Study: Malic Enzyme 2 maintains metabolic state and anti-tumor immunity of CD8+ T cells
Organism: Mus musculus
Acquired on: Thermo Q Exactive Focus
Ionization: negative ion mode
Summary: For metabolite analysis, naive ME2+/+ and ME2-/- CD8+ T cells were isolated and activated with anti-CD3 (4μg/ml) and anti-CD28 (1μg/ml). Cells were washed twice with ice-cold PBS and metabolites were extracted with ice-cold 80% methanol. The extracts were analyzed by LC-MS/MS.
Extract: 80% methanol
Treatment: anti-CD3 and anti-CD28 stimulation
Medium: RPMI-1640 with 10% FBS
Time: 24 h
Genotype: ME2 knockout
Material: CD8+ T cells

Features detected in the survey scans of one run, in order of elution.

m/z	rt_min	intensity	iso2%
198.075	10.54	4.2e5	-
215.065	10.54	2.9e5	-
114.936	10.56	1.4e6	-
212.091	10.56	1.3e6	-
180.067	10.56	4.0e5	-
288.077	10.56	3.9e5	-
277.084	10.56	1.4e5	-
181.072	10.57	2.8e5	-
283.164	10.57	1.7e5	-
146.966	10.59	1.2e6	-
188.046	10.59	2.2e5	-
127.001	10.63	2.2e6	-
114.936	10.63	1.6e6	-
106.041	10.68	5.1e5	-
143.992	10.68	2.0e5	-
116.935	10.71	7.8e5	-
71.014	10.71	3.1e5	-
114.936	10.72	1.6e6	-
119.017	10.72	9.6e5	-
112.986	10.74	9.0e5	-
171.139	10.74	8.8e5	-
126.905	10.74	1.6e5	-
215.033	10.75	2.2e6	-
236.993	10.75	4.3e5	-
158.911	10.75	1.6e5	-
129.976	10.75	1.6e5	-
146.961	10.75	1.4e5	-
188.972	10.77	2.9e5	-
84.009	10.77	1.5e5	-
366.994	10.77	1.3e5	-
106.041	10.79	4.4e5	-
114.921	10.79	1.5e5	-
284.268	10.80	8.9e5	-
115.040	10.80	5.7e5	-
179.056	10.82	1.6e6	-
187.010	10.82	8.3e5	16
157.124	10.82	5.4e5	-
192.959	10.82	2.5e5	-
215.052	10.82	2.2e5	-
305.024	10.82	2.2e5	-
